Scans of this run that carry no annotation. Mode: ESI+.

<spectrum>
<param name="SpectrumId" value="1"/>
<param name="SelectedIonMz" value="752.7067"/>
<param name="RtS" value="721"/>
<mz>196.8658 256.8158 312.7841 372.7367 374.7319 376.7248 428.6937 429.7387 430.6945 432.6921 434.6878 482.7340 483.6953 484.7357 485.6960 486.6575 488.6553 490.6577</mz>
<intensity>13.79 13.18 13.95 26.51 35.21 20.31 17.83 18.60 95.51 100.00 37.21 12.56 29.93 12.09 17.21 26.66 44.34 21.24</intensity>
</spectrum>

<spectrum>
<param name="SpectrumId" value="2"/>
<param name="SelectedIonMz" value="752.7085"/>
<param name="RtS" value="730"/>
<mz>196.8636 254.8233 256.8201 258.8130 370.7420 372.7372 374.7381 376.7295 427.7270 428.6983 430.6937 432.6914 434.6904 483.6999 485.6961 486.6610 488.6531 540.6989</mz>
<intensity>20.86 25.78 24.61 17.91 23.03 22.63 22.63 32.47 18.70 29.74 62.60 100.00 43.31 18.31 44.09 33.47 86.82 20.28</intensity>
</spectrum>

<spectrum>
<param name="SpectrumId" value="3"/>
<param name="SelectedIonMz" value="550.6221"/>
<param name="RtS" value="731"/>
<mz>80.9515 110.0635 140.9025 168.0443 200.8550 202.0061 205.0975 231.1209 252.1693 254.0542 254.1112 256.2516 256.8152 259.1235 310.3082 332.1635 547.3344 550.6268</mz>
<intensity>11.15 11.87 9.53 13.49 12.59 12.23 8.99 10.25 9.89 13.31 13.13 10.79 9.35 9.53 9.71 9.71 9.17 100.00</intensity>
</spectrum>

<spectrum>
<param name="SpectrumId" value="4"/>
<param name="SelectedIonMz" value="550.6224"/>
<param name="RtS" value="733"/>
<mz>80.9443 140.9011 151.0121 157.0814 177.0473 196.8622 211.0448 231.0728 233.0214 237.9771 256.8168 284.3058 298.3518 307.8795 314.7787 382.4431 425.0521 550.6269</mz>
<intensity>11.00 12.00 9.50 13.50 10.17 17.50 9.17 9.67 19.67 11.00 15.83 9.17 9.17 9.67 9.50 9.17 10.00 100.00</intensity>
</spectrum>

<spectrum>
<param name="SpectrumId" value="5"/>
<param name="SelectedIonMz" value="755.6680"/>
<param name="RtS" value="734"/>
<mz>254.8195 256.8178 258.8145 370.7377 372.7341 374.7324 430.6959 432.6928 434.6914 436.6839 485.6959 486.6560 487.6898 488.6540 490.6529 492.6505 544.6170 559.5063</mz>
<intensity>24.83 41.09 28.00 42.21 30.69 20.09 52.83 65.92 55.08 28.44 42.43 39.06 32.06 82.37 100.00 37.48 41.77 26.20</intensity>
</spectrum>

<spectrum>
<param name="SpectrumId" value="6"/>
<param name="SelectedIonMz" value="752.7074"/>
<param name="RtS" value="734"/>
<mz>254.8246 256.8175 372.7360 374.7339 376.7273 378.7270 392.8777 428.6987 430.6942 432.6924 434.6888 483.6992 485.6907 486.6569 488.6548 490.6526 541.6571 559.5103</mz>
<intensity>19.41 29.57 18.86 26.25 21.25 16.64 14.23 30.49 68.95 100.00 51.56 22.18 43.43 28.27 51.76 21.07 25.15 13.49</intensity>
</spectrum>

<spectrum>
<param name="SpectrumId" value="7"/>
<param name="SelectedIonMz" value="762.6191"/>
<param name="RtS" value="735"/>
<mz>196.8607 198.8564 256.8149 258.8163 316.7695 372.7317 376.7297 430.6928 432.6935 486.6580 488.6557 490.6550 492.6519 546.6110 548.6061 550.6064 552.6030 604.5771</mz>
<intensity>44.78 33.25 48.54 33.25 28.69 42.90 31.10 52.54 49.61 33.79 66.21 47.46 33.25 66.75 100.00 82.03 24.13 40.21</intensity>
</spectrum>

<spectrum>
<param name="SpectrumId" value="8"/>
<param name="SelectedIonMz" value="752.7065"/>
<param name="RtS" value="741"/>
<mz>254.8241 256.8215 312.7880 372.7407 374.7301 376.7254 378.7361 428.6973 430.6952 431.7356 432.6920 434.6881 436.6851 480.7332 485.6985 486.6639 488.6505 490.6581</mz>
<intensity>36.23 55.52 16.97 17.66 48.39 24.77 16.75 47.49 95.17 15.60 82.57 100.00 15.60 16.75 17.20 25.00 63.09 34.64</intensity>
</spectrum>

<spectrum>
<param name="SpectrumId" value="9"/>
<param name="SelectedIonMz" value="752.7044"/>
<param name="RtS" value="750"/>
<mz>124.1345 254.8234 256.8161 267.2308 312.7806 337.9601 370.7293 372.7318 374.7348 376.7269 428.6933 430.6954 432.6933 434.6872 485.6910 486.6536 488.6560 490.6519</mz>
<intensity>18.91 24.60 32.81 32.57 30.30 15.72 18.91 20.28 22.78 22.09 34.86 100.00 76.32 38.72 28.03 28.47 48.75 21.64</intensity>
</spectrum>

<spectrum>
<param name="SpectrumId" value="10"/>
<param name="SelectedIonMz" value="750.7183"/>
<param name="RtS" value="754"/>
<mz>109.1012 254.8228 256.8195 314.7779 372.7383 374.7349 376.7314 427.7385 428.7010 430.6960 432.6961 434.6897 480.7411 485.6985 486.6586 487.6991 488.6575 711.3801</mz>
<intensity>10.47 29.13 14.97 11.70 51.71 31.15 29.39 22.18 33.33 100.00 97.12 48.44 14.97 13.61 19.32 10.21 44.63 11.98</intensity>
</spectrum>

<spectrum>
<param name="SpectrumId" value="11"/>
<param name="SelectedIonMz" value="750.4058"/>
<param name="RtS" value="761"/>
<mz>254.8206 267.2284 369.7834 371.7774 372.7421 374.7400 376.7289 428.7006 430.6971 432.6892 482.7352 483.7004 485.7008 486.6563 709.3810 710.3791 711.3802 712.3903</mz>
<intensity>11.37 10.95 10.53 8.21 10.74 8.98 7.02 15.22 38.94 28.83 8.63 15.44 7.58 13.40 100.00 36.69 41.55 10.03</intensity>
</spectrum>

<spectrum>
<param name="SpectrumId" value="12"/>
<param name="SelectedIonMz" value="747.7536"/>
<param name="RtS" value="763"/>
<mz>162.9998 196.8655 256.8203 312.7749 314.7748 370.7379 372.7368 374.7379 425.7416 427.7365 428.7032 429.7370 430.6950 432.6942 477.7878 709.3809 710.3770 711.3763</mz>
<intensity>12.50 16.03 31.32 13.23 16.61 21.03 38.38 29.57 28.98 11.91 30.59 13.38 54.39 17.50 14.42 100.00 16.61 32.93</intensity>
</spectrum>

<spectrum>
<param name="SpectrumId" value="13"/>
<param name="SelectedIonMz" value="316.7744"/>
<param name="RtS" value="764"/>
<mz>61.9653 80.9457 83.0557 91.0496 115.0558 121.0644 150.0832 167.0363 179.0425 198.8700 212.1036 215.1165 218.1330 233.1450 246.1113 256.1142 261.1444 315.1853</mz>
<intensity>50.39 54.49 58.54 43.09 49.58 45.53 47.14 42.29 46.34 41.46 43.09 43.09 52.83 52.05 52.83 100.00 52.83 51.22</intensity>
</spectrum>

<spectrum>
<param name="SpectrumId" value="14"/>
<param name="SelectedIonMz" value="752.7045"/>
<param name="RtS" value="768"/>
<mz>254.8213 314.7848 370.7420 372.7366 374.7361 423.2058 427.7391 428.7021 430.6927 432.6911 434.6886 436.6854 483.6938 485.6997 486.6545 488.6533 490.6518 544.6136</mz>
<intensity>24.60 16.71 24.13 17.64 31.79 17.41 20.42 35.50 53.81 100.00 16.00 20.42 45.95 19.49 58.94 71.48 37.13 16.47</intensity>
</spectrum>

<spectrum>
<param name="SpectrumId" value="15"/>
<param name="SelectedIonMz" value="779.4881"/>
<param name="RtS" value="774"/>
<mz>80.9460 209.1123 254.8209 256.8201 258.8223 314.7799 370.7364 374.7370 428.6980 430.6930 432.6946 434.6914 488.6512 490.6600 548.6130 552.5922 606.5800 612.5457</mz>
<intensity>17.99 17.53 46.02 100.00 32.93 32.01 27.81 20.32 35.52 50.49 43.46 19.86 29.91 34.81 28.74 33.42 21.26 19.40</intensity>
</spectrum>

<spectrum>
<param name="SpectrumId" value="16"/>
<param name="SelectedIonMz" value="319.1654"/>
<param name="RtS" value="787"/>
<mz>107.0579 150.0512 177.0394 182.0685 197.0895 198.0957 213.1112 236.1052 237.1094 238.1095 259.0983 261.1170 263.1114 264.1205 278.1403 279.1523 287.1150 319.1646</mz>
<intensity>16.03 11.19 13.18 11.35 11.19 10.69 44.58 13.68 58.74 34.89 11.19 28.71 10.35 17.86 21.03 11.85 10.85 100.00</intensity>
</spectrum>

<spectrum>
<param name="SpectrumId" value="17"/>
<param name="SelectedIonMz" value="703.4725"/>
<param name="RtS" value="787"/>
<mz>124.9355 135.8657 140.1369 158.9608 167.9791 185.9879 186.0302 212.1466 216.9205 226.9494 227.9543 245.8614 266.8486 362.9257 384.8535 540.4678 685.5067 703.4744</mz>
<intensity>12.39 7.19 7.97 10.73 16.59 38.94 8.07 7.19 17.48 26.32 6.97 8.40 7.75 10.51 8.74 6.97 6.97 100.00</intensity>
</spectrum>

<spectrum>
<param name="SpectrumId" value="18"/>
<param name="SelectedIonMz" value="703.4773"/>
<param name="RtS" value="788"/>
<mz>90.9717 124.9345 133.0995 167.9792 168.0086 181.0882 183.0221 185.9890 190.0155 206.8979 216.9227 218.9144 226.9497 286.9469 302.8811 381.9851 403.7006 703.4771</mz>
<intensity>4.23 9.17 4.23 7.53 4.09 4.52 4.52 20.72 4.16 4.44 10.97 4.59 17.42 4.52 4.73 4.37 4.23 100.00</intensity>
</spectrum>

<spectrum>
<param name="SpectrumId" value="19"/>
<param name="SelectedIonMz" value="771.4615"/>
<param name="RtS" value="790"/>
<mz>48.9159 124.9358 158.9612 190.0233 208.8879 216.9213 226.9520 228.9550 296.8668 298.8614 306.8896 420.8818 422.8881 488.8647 703.4744 704.4742 704.5377 737.4045</mz>
<intensity>12.38 12.19 20.39 12.95 12.95 16.76 37.52 19.24 16.00 17.33 12.76 13.33 13.53 12.19 100.00 61.13 15.23 18.66</intensity>
</spectrum>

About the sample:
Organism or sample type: Porites
Mass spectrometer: maXis
Study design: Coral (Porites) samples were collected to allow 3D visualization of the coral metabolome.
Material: coral tissue
Data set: 3D Coral Metabolomics
Tags: coral
